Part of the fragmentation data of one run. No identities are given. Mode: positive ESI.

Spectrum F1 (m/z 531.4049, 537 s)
72.992:6.1%,85.067:16.7%,104.970:100.0%,111.086:4.4%,122.982:4.3%,167.030:4.1%,176.998:5.0%,223.009:4.1%,225.024:16.1%,237.062:28.5%,
238.063:4.0%,311.085:7.5%,345.196:11.2%,529.459:4.4%

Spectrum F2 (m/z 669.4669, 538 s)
223.048:2.5%,225.024:3.6%,239.078:2.7%,284.999:2.0%,299.049:4.9%,341.010:3.1%,355.063:7.8%,356.060:3.1%,359.019:10.4%,360.019:2.4%,
361.016:2.4%,371.090:1.8%,429.085:4.3%,669.466:100.0%

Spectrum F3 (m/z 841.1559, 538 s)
355.062:5.2%,356.061:2.6%,416.032:2.8%,417.025:2.3%,476.998:2.4%,707.169:4.1%,708.172:2.0%,781.190:40.1%,782.189:29.8%,783.194:18.1%,
784.188:14.8%,785.193:2.7%,837.567:2.1%,841.158:100.0%

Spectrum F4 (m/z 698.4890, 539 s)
115.081:0.7%,173.131:1.7%,223.048:2.0%,231.180:0.7%,281.036:0.9%,284.997:1.2%,299.048:2.1%,355.060:5.8%,356.061:0.7%,359.017:1.9%,
371.091:1.7%,429.080:1.6%,445.118:1.1%,698.488:100.0%

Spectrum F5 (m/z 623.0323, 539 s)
329.948:4.8%,331.941:8.9%,351.951:6.4%,393.961:16.7%,413.970:15.8%,415.966:10.9%,455.983:16.7%,457.977:5.0%,475.990:16.9%,477.985:31.6%,
540.003:81.0%,541.005:11.3%,558.016:27.4%,623.032:100.0%

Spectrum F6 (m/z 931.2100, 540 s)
223.046:1.5%,284.997:1.4%,299.050:1.8%,355.063:6.8%,356.063:5.5%,357.066:2.0%,359.019:2.2%,372.096:1.9%,373.082:1.7%,429.085:1.4%,
430.084:1.8%,707.172:2.0%,708.170:1.6%,931.209:100.0%

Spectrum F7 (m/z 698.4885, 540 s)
115.083:0.9%,173.131:2.2%,185.113:0.5%,223.046:0.8%,231.178:0.7%,299.050:0.7%,355.060:2.3%,356.062:0.7%,359.019:0.7%,371.093:1.0%,
429.082:0.8%,698.489:100.0%

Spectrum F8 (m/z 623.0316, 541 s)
289.930:5.8%,331.943:10.2%,351.951:6.8%,353.946:4.5%,393.963:16.2%,413.969:13.0%,415.966:10.1%,455.983:17.3%,475.987:17.6%,477.986:30.7%,
540.004:84.2%,541.006:7.9%,558.013:27.4%,623.033:100.0%

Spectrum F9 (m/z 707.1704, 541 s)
173.130:3.3%,223.046:6.2%,225.028:4.9%,284.998:4.7%,299.050:4.3%,301.047:2.5%,341.003:2.8%,355.061:6.3%,356.058:7.0%,357.059:11.2%,
359.021:5.0%,361.016:3.7%,431.082:2.6%,707.171:100.0%

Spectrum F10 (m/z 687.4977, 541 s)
115.083:66.7%,117.062:16.7%,173.131:100.0%,174.135:22.7%,185.113:21.5%,231.178:49.1%,355.058:29.9%,369.254:13.6%,371.094:12.4%,371.234:16.7%,
429.278:20.1%,605.415:18.5%,685.374:16.2%,685.420:15.4%

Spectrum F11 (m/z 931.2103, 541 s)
223.045:1.5%,355.062:4.9%,356.060:3.4%,357.063:2.2%,429.084:2.2%,430.082:1.9%,431.080:2.4%,707.168:4.8%,708.170:2.0%,709.168:1.8%,
795.217:2.0%,796.203:2.0%,929.255:1.6%,931.210:100.0%

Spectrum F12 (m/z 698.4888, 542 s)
115.082:1.0%,173.131:2.1%,185.113:0.5%,231.178:0.6%,355.060:1.1%,371.091:0.5%,429.083:0.6%,698.488:100.0%

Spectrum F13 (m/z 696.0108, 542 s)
115.082:36.2%,117.062:14.8%,173.132:100.0%,174.134:13.5%,185.112:19.9%,190.880:7.9%,214.136:28.5%,231.179:26.6%,272.183:7.8%,289.224:9.1%,
369.256:9.2%,679.466:7.3%,693.140:21.3%,694.136:13.2%

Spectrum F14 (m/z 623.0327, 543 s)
289.930:4.7%,331.944:10.8%,351.949:6.5%,393.962:17.6%,413.969:13.4%,415.968:10.9%,455.981:14.7%,457.977:5.1%,475.990:14.3%,477.986:28.0%,
540.004:84.9%,541.007:9.8%,558.015:25.4%,623.031:100.0%

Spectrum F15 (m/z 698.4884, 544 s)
115.083:0.9%,173.131:1.7%,355.061:0.8%,698.488:100.0%

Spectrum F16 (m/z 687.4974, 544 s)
115.082:32.9%,173.131:80.6%,223.045:64.0%,225.026:21.9%,231.178:19.8%,281.037:19.5%,297.070:24.3%,299.049:53.8%,355.060:100.0%,356.061:33.2%,
357.058:24.3%,359.019:17.7%,371.092:32.9%,429.083:27.2%

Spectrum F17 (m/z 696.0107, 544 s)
80.997:2.2%,115.082:8.7%,117.061:3.0%,173.131:18.6%,185.113:3.4%,214.135:3.9%,231.176:4.5%,371.232:2.2%,429.277:3.0%,692.141:9.4%,
693.138:100.0%,694.138:53.6%

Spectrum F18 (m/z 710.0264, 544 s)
115.082:4.0%,173.132:9.6%,214.136:2.3%,223.046:2.3%,355.062:5.8%,371.092:3.2%,429.084:2.1%,706.982:4.3%,707.172:100.0%,707.480:3.3%,
707.617:2.8%,708.172:84.9%,710.026:2.4%

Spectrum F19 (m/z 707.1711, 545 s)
115.083:2.8%,173.130:4.0%,223.044:3.5%,299.049:3.4%,300.050:2.4%,301.047:2.2%,355.061:4.7%,356.061:4.1%,357.060:7.8%,358.059:2.3%,
359.017:2.8%,361.017:2.7%,705.479:2.6%,707.171:100.0%

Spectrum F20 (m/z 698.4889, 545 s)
115.082:1.0%,173.131:1.9%,355.062:0.9%,695.137:4.5%,696.136:3.1%,698.488:100.0%

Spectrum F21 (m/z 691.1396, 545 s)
173.131:1.6%,223.045:3.8%,224.046:1.9%,225.029:1.9%,281.038:1.5%,299.050:3.7%,300.049:2.3%,301.047:2.8%,355.060:3.0%,356.061:2.5%,
357.059:4.6%,358.060:1.2%,431.080:1.2%,691.139:100.0%

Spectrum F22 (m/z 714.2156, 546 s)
223.046:38.3%,237.062:25.1%,284.995:22.2%,297.071:17.1%,299.048:48.3%,300.049:16.8%,355.060:100.0%,356.060:46.7%,357.060:19.4%,359.019:23.7%,
371.092:35.8%,429.082:30.7%,711.171:28.2%,712.170:14.5%

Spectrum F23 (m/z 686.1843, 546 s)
223.046:78.7%,224.046:15.9%,225.025:36.5%,281.037:29.9%,284.996:22.0%,297.069:18.4%,299.049:83.6%,300.050:23.4%,355.060:100.0%,356.061:36.9%,
357.058:19.3%,359.019:19.1%,371.092:20.4%,429.082:21.4%

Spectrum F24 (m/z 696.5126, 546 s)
173.131:2.8%,693.138:100.0%,694.138:81.6%

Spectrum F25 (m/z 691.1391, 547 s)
223.046:3.7%,224.046:1.6%,225.031:1.8%,281.038:1.2%,283.035:1.2%,299.050:3.7%,300.051:2.3%,301.048:2.8%,355.060:3.1%,356.061:2.6%,
357.059:4.4%,358.058:1.3%,431.081:1.1%,691.139:100.0%

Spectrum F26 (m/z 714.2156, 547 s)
223.046:24.9%,225.025:11.1%,237.062:61.3%,281.037:11.5%,284.997:20.7%,299.049:37.9%,341.008:15.7%,355.060:100.0%,356.061:29.9%,357.059:11.5%,
359.019:41.1%,360.019:12.8%,371.093:30.5%,429.082:30.4%

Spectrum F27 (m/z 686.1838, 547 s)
223.046:78.0%,224.047:16.1%,225.025:37.5%,281.037:31.1%,284.997:22.6%,297.070:16.3%,299.049:88.9%,300.050:24.4%,355.060:100.0%,356.061:36.8%,
357.059:19.0%,359.019:18.6%,371.093:16.7%,429.082:21.4%

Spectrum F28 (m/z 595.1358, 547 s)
73.010:30.9%,147.040:45.1%,149.020:100.0%,150.021:13.7%,167.032:82.0%,239.078:12.9%,299.050:18.4%,310.299:16.4%,400.977:29.5%,401.977:12.4%,
418.988:38.4%,419.988:14.2%,420.986:11.6%,474.997:12.9%

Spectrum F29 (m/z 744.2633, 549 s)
149.019:28.4%,167.031:22.5%,225.025:26.1%,237.062:100.0%,238.064:30.7%,239.074:28.9%,281.038:24.5%,299.047:86.7%,300.049:28.9%,355.060:46.3%,
356.060:22.1%,359.020:57.0%,429.082:23.5%,467.095:20.4%

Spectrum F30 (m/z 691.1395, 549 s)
173.130:1.7%,223.046:2.6%,224.046:1.6%,225.040:2.5%,299.050:3.8%,300.052:2.5%,301.047:3.5%,355.061:2.9%,356.061:2.5%,357.057:4.1%,
358.058:1.3%,373.089:1.5%,431.080:1.5%,691.140:100.0%

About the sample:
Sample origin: Rivulariaceae (cyanobacteria)
Instrument: maXis
Sample: method: C18 reversed phase LC-MS/MS, maXis Q-TOF, ESI
Title: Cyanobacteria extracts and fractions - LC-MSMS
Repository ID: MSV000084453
